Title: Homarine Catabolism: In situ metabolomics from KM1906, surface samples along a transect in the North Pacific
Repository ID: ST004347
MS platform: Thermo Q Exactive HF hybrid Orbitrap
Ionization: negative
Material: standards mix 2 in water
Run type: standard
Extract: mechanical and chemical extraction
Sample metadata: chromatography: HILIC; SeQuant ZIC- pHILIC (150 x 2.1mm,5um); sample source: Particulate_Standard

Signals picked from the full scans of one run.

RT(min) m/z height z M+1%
15.30 61.987 1.7e6 - -
15.34 61.987 1.7e6 - -
15.39 135.944 1.4e6 - -
15.47 95.979 9.3e5 - -
15.50 96.959 9.8e5 - -
15.52 80.964 6.3e5 - -
15.52 521.983 4.8e5 - -
15.53 135.944 1.5e6 - -
15.53 195.905 8.4e5 - -
15.55 106.040 2.5e6 - -
15.55 107.035 9.2e5 - -
15.55 109.040 6.6e5 - -
15.55 83.024 6.2e5 - -
15.55 132.056 4.9e5 1 15
15.55 91.029 4.7e5 - -
15.55 145.051 4.7e5 - -
15.58 95.979 8.6e5 - -
15.58 96.976 6.0e5 - -
15.59 101.023 8.3e5 1 7
15.67 135.944 1.6e6 - -
15.67 88.987 7.1e5 - -
15.73 116.927 3.1e6 - -
15.76 272.883 1.8e6 - -
15.78 95.979 8.7e5 - -
15.78 273.883 4.3e5 - -
15.80 101.023 8.6e5 1 6
15.81 194.905 5.6e6 - -
15.83 61.987 1.8e6 - -
15.84 101.023 8.7e5 - -
15.98 61.987 1.8e6 - -
16.01 96.976 5.6e5 - -
16.06 95.979 8.2e5 - -
16.06 96.959 7.5e5 - -
16.09 88.987 6.0e5 - -
16.18 106.040 1.1e6 - -
16.23 96.959 7.6e5 - -
16.24 106.040 2.4e6 - -
16.24 107.035 8.2e5 - -
16.24 109.040 6.1e5 - -
16.24 132.056 5.9e5 - -
16.26 83.024 5.2e5 - -
16.29 95.979 9.0e5 - -
16.35 96.959 7.3e5 - -
16.37 61.987 1.5e6 - -
16.41 107.035 5.8e5 - -
16.52 61.987 1.7e6 - -
16.57 83.024 6.1e5 - -
16.63 96.959 7.9e5 - -
16.63 107.035 6.6e5 - -
16.66 61.987 1.6e6 - -
16.71 96.959 7.9e5 - -
16.86 96.959 7.6e5 - -
16.88 83.024 7.6e5 - -
16.89 61.987 1.7e6 - -
16.91 196.976 6.3e5 - -
16.97 61.987 1.7e6 - -
17.02 137.939 7.1e5 - -
17.06 96.976 5.8e5 - -
17.11 61.987 1.7e6 - -
17.14 232.924 8.1e5 - -
17.17 96.976 5.7e5 - -
17.19 154.946 1.6e6 - -
17.20 116.927 8.9e5 - -
17.24 95.979 9.6e5 - -
17.24 83.024 5.6e5 - -
17.30 96.976 6.2e5 - -
17.33 92.024 4.4e5 - -
17.36 88.987 6.1e5 - -
17.41 61.987 1.8e6 - -
17.42 106.040 4.8e6 1 5
17.42 107.035 1.7e6 - -
17.42 83.024 1.4e6 - -
17.42 109.040 1.4e6 - -
17.42 132.056 9.4e5 - -
17.42 145.051 8.7e5 - -
17.42 136.050 5.0e5 - -
17.42 148.051 5.0e5 - -
17.42 163.062 4.8e5 - -
17.42 120.056 4.7e5 - -
17.48 336.898 5.1e5 - -
17.50 61.987 1.5e6 - -
17.50 137.939 1.3e6 - -
17.50 101.023 8.5e5 - -
17.53 106.040 5.7e6 - -
17.53 109.040 1.8e6 - -
17.53 83.024 1.6e6 - -
17.53 132.056 1.3e6 - -
17.53 91.029 9.8e5 - -
17.53 68.013 8.6e5 - -
17.53 145.051 7.5e5 - -
17.53 92.024 6.3e5 - -
17.53 65.013 5.9e5 - -
17.53 136.051 5.6e5 - -
17.53 122.035 5.4e5 - -
17.53 134.035 4.9e5 - -
17.53 121.051 4.8e5 - -
17.53 163.062 4.7e5 - -
17.53 82.029 4.4e5 - -
17.55 158.924 1.6e6 - -
17.56 238.891 2.5e7 1 0
